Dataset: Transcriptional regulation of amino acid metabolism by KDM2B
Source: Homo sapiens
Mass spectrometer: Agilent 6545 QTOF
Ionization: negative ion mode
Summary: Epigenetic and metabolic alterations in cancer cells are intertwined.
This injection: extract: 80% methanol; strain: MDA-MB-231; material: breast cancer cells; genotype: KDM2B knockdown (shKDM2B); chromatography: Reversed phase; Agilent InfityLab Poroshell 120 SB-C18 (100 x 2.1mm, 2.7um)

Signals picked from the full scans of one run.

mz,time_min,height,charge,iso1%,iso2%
477.1664,3.26,4.2e4,1,28,-
452.1676,3.26,3.9e4,1,24,-
306.0764,3.26,3.4e4,-,-,-
476.5590,3.28,5.3e4,2,35,-
326.1364,3.28,4.9e4,1,20,-
213.8886,3.30,7.0e4,-,-,-
406.1744,3.31,8.9e4,1,21,-
360.1420,3.31,3.8e4,1,18,-
220.0824,3.32,6.1e4,-,-,-
216.0873,3.33,2.1e5,1,9,-
281.1148,3.33,3.8e4,1,19,-
251.1039,3.36,1.8e5,-,-,-
291.8766,3.36,4.1e4,-,-,-
93.0065,3.36,6.2e4,-,-,-
293.8739,3.36,3.6e4,-,-,-
180.0657,3.37,6.6e4,-,-,-
593.1347,3.37,3.8e4,1,29,-
202.1078,3.38,7.7e4,-,-,-
222.0401,3.39,3.0e5,1,14,-
295.0941,3.41,2.4e5,1,16,-
231.0442,3.41,9.7e4,1,9,-
164.0363,3.41,3.5e4,-,-,-
215.1395,3.42,1.4e5,-,-,-
220.0281,3.42,6.3e4,-,-,-
316.1514,3.43,6.6e4,1,17,-
309.1094,3.44,2.3e5,1,14,-
93.0065,3.44,6.0e4,-,-,-
477.1665,3.45,4.0e4,-,-,-
183.0267,3.48,5.3e4,-,-,-
479.0925,3.50,7.3e4,1,14,8
283.0764,3.50,7.2e4,1,14,-
365.1360,3.52,6.2e4,-,-,-
233.0965,3.52,4.4e4,-,-,-
625.1597,3.54,9.1e4,1,28,9
292.1310,3.55,2.4e5,1,16,-
349.0273,3.55,8.4e4,1,12,5
192.9283,3.55,7.7e4,-,-,-
571.1313,3.55,1.6e5,1,21,4
164.0241,3.57,3.8e4,-,-,-
177.8438,3.58,7.6e4,-,-,-
228.8852,3.58,4.7e4,-,-,-
392.1143,3.58,3.8e4,-,-,-
423.1531,3.59,4.7e4,1,28,-
462.0673,3.59,4.2e4,1,20,-
265.1195,3.60,1.4e5,1,13,-
399.1999,3.61,3.6e4,1,16,-
306.0587,3.62,3.3e5,1,11,7
283.0686,3.62,1.1e5,-,-,-
342.0355,3.62,5.7e4,1,14,29
166.0136,3.62,3.5e4,-,-,-
330.1309,3.63,5.3e4,1,13,-
279.0988,3.64,3.0e5,1,15,-
174.0085,3.65,7.5e4,-,-,-
497.1033,3.65,5.4e4,1,20,-
265.8588,3.66,5.3e4,-,-,-
231.0443,3.67,1.1e5,1,10,-
185.0562,3.67,6.2e4,-,-,-
258.1459,3.67,1.3e5,1,13,-
360.1419,3.67,1.2e5,1,19,-
277.0869,3.67,1.0e5,1,9,-
417.1092,3.68,8.2e4,-,-,-
225.8971,3.68,7.8e4,-,-,-
604.9055,3.68,6.7e4,-,-,-
287.0341,3.68,6.0e4,-,-,-
438.1519,3.68,5.1e4,1,16,-
316.8988,3.68,4.0e4,-,-,-
352.8750,3.68,3.8e4,1,9,92
196.0346,3.69,3.6e4,-,-,-
190.0170,3.70,2.7e5,-,-,-
221.8511,3.72,1.7e5,1,25,-
202.1078,3.72,8.6e4,-,-,-
207.9306,3.73,1.8e5,-,-,-
198.9359,3.73,1.7e5,-,-,-
283.0687,3.73,6.7e4,-,-,-
223.8484,3.75,1.6e5,-,-,-
229.8818,3.75,1.0e5,-,-,-
179.8409,3.75,7.0e4,-,-,-
267.8560,3.75,5.6e4,-,-,-
185.8742,3.75,4.5e4,-,-,-
220.8549,3.75,4.5e4,-,-,-
140.9926,3.75,4.2e4,-,-,-
376.1186,3.75,9.0e4,1,16,-
230.8826,3.75,3.7e4,-,-,-
233.0964,3.76,2.1e5,-,-,-
165.0205,3.76,1.5e5,-,-,-
358.1262,3.76,8.5e4,1,13,-
127.0001,3.76,4.1e4,-,-,-
245.1142,3.78,2.2e5,1,11,-
481.1082,3.78,6.3e4,1,19,10
378.0982,3.80,1.9e5,1,15,4
387.2255,3.80,5.1e4,1,24,-
100.0075,3.82,1.3e5,-,-,-
355.0001,3.82,8.8e4,-,-,-
723.9789,3.82,7.3e4,1,36,-
318.0098,3.82,6.7e4,1,12,-
413.1043,3.82,6.2e4,1,20,-
135.0094,3.82,6.1e4,-,-,-
374.1576,3.82,6.0e4,1,21,-
160.0289,3.82,4.9e4,-,-,-
259.0487,3.82,4.9e4,-,-,-
340.9761,3.82,4.8e4,-,-,-
268.0635,3.82,4.0e4,-,-,-
187.0606,3.82,3.9e4,-,-,-
433.0715,3.82,3.7e4,1,19,-
217.0346,3.83,2.4e5,-,-,-
294.0299,3.83,1.9e5,1,13,-
161.0253,3.83,1.8e5,-,-,-
262.0379,3.83,1.7e5,-,-,-
214.0718,3.83,1.6e5,-,-,-
180.0657,3.83,1.6e5,-,-,-
210.0765,3.83,1.5e5,1,13,-
329.1507,3.83,1.5e5,1,19,-
190.0183,3.83,1.4e5,-,-,-
474.0742,3.83,1.4e5,1,26,-
263.0343,3.83,1.3e5,1,21,18
144.0338,3.83,1.3e5,-,-,-
299.9733,3.83,1.2e5,1,14,30
261.0420,3.83,1.1e5,-,-,-
419.0471,3.83,9.9e4,1,19,44
203.0338,3.83,9.6e4,-,-,-
593.1483,3.83,9.2e4,1,36,-
222.0301,3.83,7.5e4,-,-,-
351.1336,3.83,6.8e4,1,26,-
202.0376,3.83,6.7e4,-,-,-
200.0477,3.83,6.7e4,-,-,-
196.0606,3.83,6.0e4,-,-,-
188.0214,3.83,5.9e4,-,-,-
548.1508,3.83,5.9e4,1,32,36
212.0924,3.83,5.8e4,-,-,-
234.0256,3.83,5.8e4,-,-,-
712.2202,3.83,5.7e4,1,51,-
216.0380,3.83,5.6e4,-,-,-
289.9447,3.83,5.6e4,-,-,-
241.0105,3.83,5.2e4,1,10,-
235.0222,3.83,4.8e4,-,-,-
428.0684,3.83,4.6e4,-,-,-
149.0060,3.83,4.5e4,-,-,-
437.0839,3.83,4.3e4,1,24,-
260.0457,3.83,4.0e4,-,-,-
248.0330,3.83,3.8e4,-,-,-
291.9414,3.83,3.7e4,-,-,-
306.0456,3.83,3.6e4,-,-,-
277.0860,3.83,3.6e4,-,-,-
583.1192,3.83,3.5e4,1,31,34
351.0054,3.84,3.6e4,1,23,24
291.1025,3.85,1.0e5,1,13,-
209.0278,3.85,6.6e4,-,-,-
302.1355,3.85,6.3e4,1,20,-
311.0057,3.85,5.2e4,-,-,-
330.9475,3.85,4.8e4,1,17,-
316.1514,3.85,4.1e4,-,-,-
244.1299,3.86,9.4e4,-,-,-
308.9948,3.86,8.4e4,-,-,-
312.0024,3.86,6.2e4,-,-,-
324.9138,3.87,5.3e4,1,11,90
489.1295,3.90,2.0e5,1,19,-
235.0726,3.91,3.4e5,1,14,-
201.1236,3.92,4.7e4,-,-,-
258.1460,3.93,4.3e4,-,-,-
247.1119,3.98,2.4e5,-,-,-
201.8015,3.98,1.6e5,1,2,-
219.0770,4.02,6.3e4,-,-,-
241.0826,4.05,1.6e5,1,12,-
277.0597,4.05,1.2e5,-,-,-
279.0569,4.05,3.9e4,-,-,-
331.1776,4.05,3.7e4,-,-,-
463.1953,4.05,3.7e4,1,29,-
253.0962,4.06,6.5e4,-,-,-
330.1679,4.09,7.6e4,-,-,-
179.0340,4.09,6.2e4,-,-,-
432.1084,4.10,3.2e5,1,14,4
293.1150,4.10,2.3e5,1,16,-
176.0242,4.10,1.8e5,-,-,-
280.1073,4.10,9.5e4,-,-,-
374.1578,4.10,8.3e4,1,14,-
231.1349,4.10,5.0e4,-,-,-
216.9807,4.12,1.7e5,-,-,-
541.1613,4.12,8.9e4,1,25,-
306.0763,4.12,3.5e4,-,-,-
362.1013,4.13,8.0e4,1,18,33
173.0448,4.14,2.9e5,-,-,-
143.0701,4.14,1.8e5,-,-,-
236.0930,4.14,6.7e4,-,-,-
187.0604,4.14,5.8e4,-,-,-
315.1119,4.14,3.5e4,1,19,-
259.1303,4.15,1.2e5,-,-,-
276.1456,4.16,1.8e5,1,15,-
230.0126,4.17,9.9e4,-,-,-
188.0921,4.17,5.5e4,-,-,-
178.9996,4.18,5.2e4,-,-,-
576.9106,4.19,3.6e4,-,-,-
437.1685,4.20,1.8e5,1,20,3
309.1095,4.20,8.5e4,1,19,-
231.0443,4.20,6.7e4,-,-,-
294.0849,4.20,5.8e4,-,-,-
441.1635,4.20,4.6e4,1,26,-
185.0562,4.20,4.0e4,-,-,-
180.0326,4.21,2.0e5,-,-,-
360.4129,4.23,3.7e4,-,-,-
245.1142,4.24,2.8e5,1,11,-
